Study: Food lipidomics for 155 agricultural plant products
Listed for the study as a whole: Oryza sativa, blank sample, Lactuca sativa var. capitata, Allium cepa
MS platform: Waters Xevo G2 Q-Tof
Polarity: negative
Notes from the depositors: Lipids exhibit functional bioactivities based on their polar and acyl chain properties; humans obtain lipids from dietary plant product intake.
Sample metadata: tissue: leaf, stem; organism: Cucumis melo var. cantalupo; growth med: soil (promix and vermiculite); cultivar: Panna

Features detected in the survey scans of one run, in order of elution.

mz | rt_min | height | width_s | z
132.869 | 0.20 | 1.9e2 | 3 | -
322.717 | 0.21 | 3.2e2 | 3 | -
158.977 | 0.22 | 5.3e2 | 2 | -
205.840 | 0.22 | 2.0e2 | 1 | -
818.177 | 0.24 | 5.8e2 | 7 | -
385.594 | 0.24 | 2.0e2 | 6 | -
448.103 | 0.25 | 6.7e2 | 6 | -
162.940 | 0.25 | 6.6e2 | 6 | -
114.990 | 0.25 | 6.0e2 | 7 | -
129.976 | 0.25 | 3.1e2 | 4 | -
174.957 | 0.28 | 5.5e2 | 6 | -
179.053 | 0.28 | 3.2e2 | 6 | -
435.131 | 0.30 | 4.3e2 | 8 | -
226.999 | 0.33 | 5.0e2 | 3 | -
449.108 | 0.33 | 4.6e2 | 4 | -
819.186 | 0.33 | 3.7e2 | 7 | -
220.806 | 0.33 | 2.0e2 | 3 | -
144.882 | 0.34 | 2.0e2 | 2 | -
171.105 | 0.35 | 6.1e2 | 4 | -
377.080 | 0.35 | 2.8e2 | 3 | -
755.344 | 0.35 | 7.3e2 | 3 | -
448.096 | 0.35 | 6.9e2 | 2 | -
768.390 | 0.35 | 2.8e2 | 2 | -
129.022 | 0.35 | 2.6e2 | 3 | -
753.177 | 0.36 | 3.6e2 | 1 | -
248.094 | 0.36 | 2.8e2 | 1 | -
256.958 | 0.36 | 1.9e2 | 2 | -
786.212 | 0.36 | 4.9e2 | 1 | -
218.812 | 0.36 | 2.5e2 | 2 | -
127.050 | 0.36 | 2.3e2 | 1 | -
755.359 | 0.37 | 7.4e2 | 2 | -
879.347 | 0.37 | 5.6e2 | 2 | -
672.141 | 0.37 | 4.4e2 | 3 | -
101.936 | 0.37 | 2.3e2 | 5 | -
221.841 | 0.38 | 4.5e2 | 2 | -
173.119 | 0.38 | 3.5e2 | 1 | -
206.117 | 0.38 | 2.5e2 | 2 | -
773.185 | 0.39 | 4.9e2 | 2 | -
219.846 | 0.39 | 4.6e2 | 1 | -
767.376 | 0.39 | 6.3e2 | 2 | -
320.715 | 0.39 | 3.3e2 | 3 | -
134.038 | 0.39 | 2.2e2 | 2 | -
106.038 | 0.40 | 4.4e2 | 3 | -
107.026 | 0.40 | 2.1e2 | 4 | -
144.884 | 0.40 | 2.5e2 | 5 | -
182.922 | 0.41 | 7.1e2 | 1 | -
210.947 | 0.41 | 4.3e2 | 4 | -
180.924 | 0.41 | 7.1e2 | 1 | -
109.039 | 0.41 | 6.8e2 | 1 | -
136.863 | 0.41 | 2.1e2 | 2 | -
102.948 | 0.42 | 3.5e2 | 2 | -
322.710 | 0.42 | 2.6e2 | 3 | -
189.863 | 0.42 | 2.0e2 | 3 | -
206.973 | 0.43 | 6.1e2 | 4 | -
187.864 | 0.43 | 5.5e2 | 4 | -
160.844 | 0.44 | 2.5e2 | 2 | -
329.227 | 0.44 | 2.3e2 | 4 | -
178.975 | 0.44 | 6.3e2 | 2 | -
610.158 | 0.44 | 4.4e2 | 2 | -
182.959 | 0.44 | 2.8e2 | 1 | -
713.256 | 0.44 | 2.3e2 | 2 | -
210.949 | 0.45 | 6.5e2 | 2 | -
341.047 | 0.45 | 3.0e2 | 3 | -
162.842 | 0.45 | 2.2e2 | 3 | -
252.997 | 0.45 | 2.1e2 | 3 | -
122.037 | 0.45 | 2.0e2 | 2 | -
180.840 | 0.45 | 6.8e2 | 8 | -
125.870 | 0.45 | 3.6e2 | 2 | -
134.866 | 0.46 | 2.4e2 | 2 | -
303.938 | 0.47 | 1.9e2 | 1 | -
223.842 | 0.47 | 2.4e2 | 2 | -
593.284 | 0.48 | 3.7e2 | 3 | -
621.315 | 0.48 | 3.4e2 | 2 | -
162.838 | 0.48 | 2.9e2 | 2 | -
197.807 | 0.48 | 3.5e2 | 3 | -
303.942 | 0.49 | 1.9e2 | 2 | -
121.040 | 0.49 | 2.7e2 | 3 | -
199.803 | 0.50 | 2.4e2 | 2 | -
206.973 | 0.50 | 4.4e2 | 3 | -
189.861 | 0.51 | 3.1e2 | 2 | -
160.839 | 0.51 | 2.1e2 | 4 | -
261.897 | 0.52 | 4.8e2 | 4 | -
773.182 | 0.52 | 2.3e2 | 4 | -
769.153 | 0.52 | 6.8e2 | 1 | -
137.009 | 0.52 | 3.4e2 | 3 | -
770.172 | 0.52 | 3.4e2 | 2 | -
197.808 | 0.52 | 4.6e2 | 3 | -
255.824 | 0.53 | 4.1e2 | 5 | -
134.038 | 0.53 | 2.4e2 | 2 | -
322.717 | 0.53 | 4.5e2 | 2 | -
100.934 | 0.53 | 4.4e2 | 2 | -
109.042 | 0.54 | 3.6e2 | 2 | -
160.845 | 0.54 | 2.2e2 | 4 | -
320.719 | 0.55 | 4.8e2 | 7 | -
447.090 | 0.55 | 2.5e2 | 4 | -
221.844 | 0.55 | 7.0e2 | 5 | -
303.945 | 0.55 | 2.3e2 | 3 | -
691.379 | 0.55 | 2.0e2 | 1 | -
132.870 | 0.55 | 2.0e2 | 1 | -
341.053 | 0.55 | 1.9e2 | 2 | -
